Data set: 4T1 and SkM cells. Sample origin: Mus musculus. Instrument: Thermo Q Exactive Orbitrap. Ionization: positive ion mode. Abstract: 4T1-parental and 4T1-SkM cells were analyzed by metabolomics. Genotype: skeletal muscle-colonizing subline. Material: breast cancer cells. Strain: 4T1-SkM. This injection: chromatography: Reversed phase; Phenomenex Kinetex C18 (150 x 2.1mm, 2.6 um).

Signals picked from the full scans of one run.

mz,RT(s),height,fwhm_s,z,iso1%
165.114,209,1.9e3,25,-,-
147.977,209,1.8e3,9,-,-
90.507,210,5.2e3,28,-,-
663.453,210,3.0e3,11,-,-
91.006,211,1.1e4,4,-,-
376.217,211,6.2e3,7,-,-
321.146,211,2.8e3,8,-,-
128.082,211,2.0e3,9,-,-
162.128,211,2.0e3,13,-,-
214.150,211,1.8e3,14,-,-
168.077,211,1.8e3,11,-,-
227.175,211,4.1e3,5,-,-
104.107,212,3.8e5,4,1,5
86.096,212,2.7e4,4,-,-
141.994,212,2.1e3,10,-,-
126.093,212,2.0e3,4,-,-
90.977,212,3.3e4,3,-,-
359.240,212,3.1e4,10,-,-
85.040,212,2.8e4,2,-,-
99.055,212,1.2e4,2,-,-
108.081,212,1.2e4,8,-,-
72.068,212,7.6e3,2,-,-
167.154,212,7.3e3,10,-,-
74.071,212,6.1e3,3,-,-
137.116,212,2.2e3,7,-,-
518.339,213,9.5e3,3,-,-
476.328,213,5.0e3,3,1,41
504.359,213,3.9e3,2,-,-
137.025,213,2.5e3,10,-,-
250.147,213,2.0e3,16,-,-
113.107,213,1.9e3,7,-,-
459.302,213,1.2e4,3,1,29
105.104,213,2.4e3,6,-,-
481.284,213,1.9e3,3,-,-
240.232,213,1.9e3,4,-,-
274.873,215,8.0e3,2,-,-
80.049,215,4.4e3,14,-,-
245.136,215,1.9e3,4,-,-
84.057,215,1.3e4,4,-,-
100.063,215,1.1e4,2,-,-
91.006,215,8.5e3,3,-,-
153.090,215,2.7e3,11,-,-
531.407,216,3.4e3,4,-,-
225.992,216,1.8e3,2,-,-
140.082,217,2.2e4,2,-,-
180.096,217,3.5e3,4,-,-
120.056,217,3.3e3,3,-,-
137.082,217,3.1e3,7,-,-
148.087,217,2.3e3,2,-,-
290.847,217,2.2e3,10,-,-
376.218,217,5.6e3,2,-,-
112.520,218,3.0e3,4,-,-
478.835,218,2.1e3,3,-,-
266.842,218,2.0e3,6,-,-
85.048,218,2.2e3,30,-,-
186.987,219,2.0e3,8,-,-
185.008,219,1.9e3,7,-,-
368.389,219,1.8e3,3,-,-
179.093,220,2.3e4,6,-,-
94.053,220,6.9e3,12,-,-
112.063,220,5.8e3,4,-,-
197.103,220,2.0e3,8,-,-
98.079,220,1.8e3,7,-,-
100.063,221,7.8e4,3,-,-
85.040,221,4.7e4,3,-,-
200.071,221,6.5e3,78,-,-
167.093,221,2.0e3,8,-,-
227.175,222,6.1e3,3,-,-
117.102,222,2.5e3,18,-,-
207.124,222,1.9e3,6,-,-
122.924,222,2.5e4,6,-,-
91.006,222,1.2e4,4,-,-
112.896,222,9.3e3,5,-,-
84.057,223,1.2e4,2,-,-
364.357,223,9.5e3,4,1,28
376.217,223,4.9e3,7,-,-
254.190,223,2.8e3,15,-,-
145.979,223,2.4e3,5,-,-
321.146,223,2.0e3,6,-,-
190.912,224,7.9e3,5,-,-
93.057,224,4.5e3,7,-,-
202.086,224,1.9e3,4,-,-
103.050,224,2.6e4,86,-,-
187.126,224,1.1e4,83,-,-
179.064,224,3.2e3,28,-,-
137.071,224,1.8e3,3,-,-
105.110,225,2.2e4,6,-,-
87.055,225,1.9e4,68,-,-
126.066,225,3.4e3,10,-,-
349.178,225,2.0e3,6,-,-
175.002,225,1.8e3,7,-,-
130.086,225,8.5e3,5,-,-
215.978,225,3.2e3,10,-,-
239.118,225,2.7e3,3,-,-
140.011,226,5.4e4,2,-,-
375.214,226,3.5e4,7,-,-
360.243,226,6.3e3,6,-,-
812.614,226,4.6e3,2,-,-
86.060,226,4.3e3,21,-,-
732.609,226,3.8e3,2,-,-
230.955,226,3.0e3,4,-,-
118.050,226,3.0e3,11,-,-
216.981,226,1.8e5,2,-,-
183.020,226,1.5e4,1,-,-
141.994,226,8.7e3,1,-,-
209.019,226,6.5e3,2,-,-
384.308,227,4.2e5,1,-,-
296.256,227,3.4e5,1,1,18
203.933,227,3.1e5,1,-,-
107.967,227,9.8e4,1,-,-
782.566,227,8.3e4,1,-,-
81.045,227,4.3e5,7,-,-
162.907,227,4.0e5,1,-,-
125.082,227,3.7e5,2,-,-
110.071,227,3.5e5,1,-,-
362.326,227,3.3e5,3,-,-
290.268,227,3.2e5,3,1,19
106.950,227,2.3e5,1,-,-
108.081,227,2.3e5,2,-,-
222.954,227,2.3e5,1,-,-
138.103,227,2.2e5,2,-,-
123.092,227,2.1e5,4,-,-
249.915,227,2.0e5,1,-,-
87.092,227,1.9e5,1,-,-
192.138,227,1.8e5,1,-,-
136.062,227,1.8e5,2,-,-
115.087,227,1.7e5,1,-,-
277.910,227,1.7e5,1,-,-
127.087,227,1.6e5,2,-,-
88.068,227,1.5e5,2,-,-
265.177,227,1.5e5,1,-,-
79.990,227,1.3e5,1,-,-
734.569,227,1.0e5,2,-,-
125.084,227,1.0e5,2,-,-
106.039,227,8.9e4,1,-,-
139.087,227,8.2e4,1,-,-
786.601,227,7.0e4,1,-,-
761.588,227,6.9e4,2,-,-
374.882,228,3.6e5,1,-,-
65.019,228,3.1e5,2,-,-
100.112,228,2.9e5,2,-,-
109.076,228,1.5e5,2,-,-
248.163,228,1.3e5,2,-,-
75.093,228,1.2e5,2,-,-
315.929,228,4.3e5,2,-,-
211.946,228,4.2e5,1,-,-
306.917,228,4.1e5,2,-,-
237.457,228,3.6e5,2,-,-
335.910,228,2.9e5,2,-,-
124.964,228,2.6e5,3,-,-
326.937,228,2.6e5,3,-,-
190.489,228,2.5e5,2,-,-
148.112,228,2.5e5,2,-,-
88.112,228,2.3e5,2,-,-
204.020,228,2.3e5,3,-,-
159.984,228,2.2e5,3,-,-
300.289,228,2.1e5,2,-,-
166.097,228,2.0e5,4,-,-
236.459,228,2.0e5,1,-,-
114.558,228,4.6e5,3,-,-
326.879,228,4.0e5,2,-,-
293.884,228,3.9e5,1,-,-
138.541,228,3.7e5,3,-,-
103.955,228,3.7e5,2,-,-
331.913,228,3.6e5,3,-,-
230.140,228,3.3e5,2,-,-
311.946,228,3.2e5,2,-,-
99.969,228,3.1e5,2,-,-
127.968,228,3.0e5,2,-,-
103.035,228,3.0e5,2,-,-
131.156,228,3.0e5,2,-,-
202.010,228,2.9e5,3,-,-
178.134,228,2.9e5,2,-,-
275.912,228,2.7e5,2,-,-
327.932,228,2.6e5,5,-,-
194.985,228,2.6e5,3,-,-
194.154,228,2.5e5,3,-,-
105.954,228,2.4e5,1,-,-
202.996,228,2.3e5,2,-,-
193.974,228,1.9e5,2,-,-
341.904,228,1.8e5,1,-,-
308.912,228,1.6e5,2,-,-
68.993,229,4.5e5,2,-,-
168.994,229,4.4e5,2,-,-
255.944,229,3.9e5,2,-,-
224.988,229,3.8e5,9,-,-
176.143,229,3.7e5,3,-,-
131.034,229,3.4e5,2,-,-
213.010,229,1.8e5,3,-,-
70.492,229,1.8e5,2,-,-
317.924,229,1.6e5,2,-,-
218.978,229,1.5e5,6,-,-
102.954,229,1.4e5,2,-,-
131.024,229,4.2e5,3,-,-
327.918,229,3.0e5,2,-,-
92.005,229,2.5e5,3,-,-
135.031,229,2.4e5,2,-,-
139.539,229,2.3e5,3,-,-
143.060,229,2.3e5,2,-,-
192.062,229,2.2e5,2,-,-
92.522,229,2.2e5,2,-,-
125.045,229,2.2e5,3,-,-
302.921,229,2.1e5,1,-,-
232.004,229,2.0e5,2,-,-
194.975,229,1.9e5,2,-,-
108.523,229,1.7e5,4,-,-
176.498,229,1.6e5,2,-,-
242.022,229,1.6e5,3,-,-
123.547,229,1.5e5,2,-,-
134.029,229,1.5e5,2,-,-
216.981,229,4.6e5,3,-,-
203.022,229,4.5e5,3,-,-
159.989,229,4.3e5,3,-,-
150.988,229,4.2e5,2,-,-
123.545,229,4.2e5,3,-,-
162.983,229,4.1e5,3,-,-
106.029,229,4.1e5,2,-,-
109.042,229,3.9e5,3,-,-
84.959,229,3.6e5,2,-,-
167.506,229,3.5e5,3,-,-
183.020,229,3.5e5,2,-,-
313.928,229,3.4e5,2,-,-
184.010,229,3.2e5,3,-,-
304.913,229,3.2e5,2,-,-
184.099,229,3.1e5,3,-,-
129.555,229,3.0e5,2,-,-
236.956,229,3.0e5,4,-,-
256.915,229,3.0e5,3,-,-
114.518,229,2.9e5,3,-,-
399.769,229,2.9e5,2,-,-
243.002,229,2.9e5,3,-,-
83.517,229,2.9e5,3,-,-
223.014,229,2.8e5,3,-,-
84.081,229,2.7e5,6,-,-
153.045,229,2.6e5,2,-,-
269.201,229,2.5e5,3,-,-
119.957,229,2.5e5,3,-,-
118.047,229,2.2e5,3,-,-
203.971,229,2.2e5,2,-,-
153.011,229,2.1e5,1,-,-
103.532,229,2.1e5,3,-,-
93.503,229,2.1e5,3,-,-
126.542,229,1.9e5,2,-,-
72.937,229,1.9e5,3,-,-
117.524,229,1.6e5,3,-,-
116.962,229,1.4e5,3,-,-
175.500,229,1.4e5,2,-,-
133.929,229,1.2e5,3,-,-
154.486,230,4.6e5,2,-,-
196.993,230,4.5e5,3,-,-
191.014,230,4.3e5,2,-,-
129.525,230,3.8e5,3,-,-
248.056,230,3.4e5,3,-,-
322.883,230,3.1e5,1,-,-
225.029,230,2.8e5,2,-,-
104.532,230,2.8e5,3,-,-
163.491,230,2.7e5,3,-,-
175.954,230,2.5e5,2,-,-
221.994,230,2.5e5,9,-,-
82.537,230,2.4e5,3,-,-
193.999,230,2.3e5,3,-,-
108.961,230,2.0e5,3,-,-
760.584,230,1.8e5,5,-,-
238.943,230,1.7e5,5,-,-
343.924,230,1.3e5,3,-,-
129.959,230,1.1e5,2,-,-
178.949,230,4.3e5,3,-,-
117.024,230,4.1e5,3,-,-
115.015,230,4.0e5,3,-,-
202.509,230,3.9e5,2,-,-
302.914,230,3.4e5,2,-,-
307.964,230,3.3e5,5,-,-
285.909,230,2.9e5,4,-,-
171.959,230,2.7e5,8,-,-
279.969,230,2.5e5,6,-,-
153.508,230,2.4e5,2,-,-
184.003,230,2.0e5,2,-,-
192.976,230,1.9e5,2,-,-
103.508,230,1.7e5,2,-,-
207.501,230,1.7e5,4,-,-
212.032,230,1.6e5,3,-,-
89.002,230,1.3e5,3,-,-
147.993,230,1.1e5,3,-,-
193.504,230,4.6e5,2,2,25
147.031,230,3.5e5,10,-,-
154.967,230,3.1e5,4,-,-
212.986,230,2.8e5,10,-,-
354.932,230,2.7e5,9,-,-
115.527,230,2.5e5,3,-,-
80.049,230,2.3e5,4,-,-
79.018,230,2.3e5,3,-,-
95.060,230,2.3e5,9,-,-
182.962,230,2.3e5,5,-,-
181.503,230,2.3e5,3,-,-
137.538,230,1.7e5,2,-,-
108.525,230,1.7e5,2,-,-
449.148,231,3.0e5,3,-,-
173.956,231,1.5e5,15,-,-
261.465,231,1.4e5,3,-,-
181.996,231,1.2e5,2,-,-
199.029,231,1.8e5,13,-,-
82.022,231,3.0e5,8,-,-
281.913,232,2.1e5,10,-,-
169.089,232,1.4e5,2,-,-
270.886,232,1.0e5,4,-,-
94.547,232,1.2e5,4,-,-
67.996,232,1.1e5,1,-,-
249.913,232,2.4e5,5,-,-
166.983,232,1.4e5,3,-,-
130.509,232,1.2e5,3,-,-
102.066,233,4.2e5,9,-,-
225.911,233,1.4e5,5,-,-
133.105,233,1.0e5,3,-,-
140.011,233,3.2e5,9,-,-
194.096,233,3.2e5,8,-,-
254.915,233,2.8e5,8,-,-
211.135,233,2.0e5,3,-,-
341.923,233,1.7e5,10,-,-
209.120,233,1.5e5,5,-,-
315.884,233,1.5e5,4,-,-
171.034,234,1.4e5,5,-,-
146.081,234,1.2e5,23,-,-
354.840,234,1.5e5,5,-,-
199.975,234,3.5e5,5,-,-
241.001,234,1.8e5,3,-,-
211.987,235,4.6e5,9,-,-
705.055,235,2.3e5,3,-,-
144.066,235,1.2e5,6,-,-
705.138,235,2.7e5,3,-,-
139.996,235,1.9e5,13,-,-
310.855,235,1.2e5,3,-,-
705.305,235,1.9e5,3,-,-
705.223,236,2.4e5,3,-,-
106.086,236,2.1e5,9,-,-
122.964,236,1.6e5,16,-,-
114.055,236,1.2e5,3,-,-
316.891,236,1.1e5,2,-,-
72.937,236,3.7e5,3,-,-
86.096,236,2.7e5,10,-,-
72.081,237,1.7e5,9,-,-
295.941,237,1.7e5,11,-,-
285.399,237,1.7e5,2,-,-
133.927,237,1.6e5,9,-,-
285.893,237,1.3e5,4,-,-
270.886,237,1.2e5,3,-,-
99.055,237,9.8e4,4,-,-
138.495,237,4.1e5,16,-,-
102.091,237,4.1e5,25,-,-
184.485,237,2.3e5,11,-,-
98.016,237,2.2e5,6,-,-
67.996,237,2.1e5,10,-,-
249.939,237,1.4e5,16,-,-
185.007,237,1.2e5,5,-,-
326.920,238,4.4e5,6,-,-
173.960,238,3.9e5,8,-,-
320.883,238,3.6e5,7,-,-
222.016,238,3.5e5,7,-,-
150.112,238,2.5e5,8,-,-
308.857,238,2.2e5,9,-,-
183.982,238,2.1e5,9,-,-
234.459,238,1.8e5,3,-,-
142.991,238,1.7e5,1,-,-
249.434,238,1.4e5,6,-,-
118.047,238,1.4e5,7,-,-
189.489,238,2.2e5,4,-,-
300.920,238,1.6e5,19,-,-
242.022,238,1.6e5,14,-,-
129.959,238,1.5e5,8,-,-
190.979,238,1.4e5,10,-,-
316.891,238,1.2e5,9,-,-
72.937,238,4.7e5,3,-,-
90.005,238,2.8e5,2,-,-
179.991,238,1.3e5,6,-,-
107.517,238,2.8e5,5,-,-
117.529,238,1.6e5,3,-,-
169.002,238,1.5e5,5,-,-
216.982,238,1.3e5,3,-,-
190.967,238,1.2e5,3,-,-
169.006,239,3.8e5,10,-,-
156.994,239,3.1e5,18,-,-
150.056,239,2.0e5,9,-,-
129.524,239,1.7e5,6,-,-
221.994,239,1.6e5,5,-,-
197.013,239,1.6e5,6,-,-
130.035,239,1.5e5,4,-,-
132.004,239,1.3e5,20,-,-
125.071,239,9.7e4,16,-,-
327.918,239,1.8e5,9,-,-
109.042,239,1.6e5,3,-,-
142.985,239,1.2e5,7,-,-
147.984,239,1.2e5,7,-,-
150.988,239,1.1e5,8,-,-
120.015,239,1.3e5,9,-,-
80.049,239,1.1e5,2,-,-
110.053,239,1.1e5,3,-,-
89.011,240,1.5e5,8,-,-
69.994,240,1.1e5,9,-,-
96.961,240,3.9e5,1,-,-
72.937,240,3.9e5,2,-,-
127.023,240,1.7e5,8,-,-
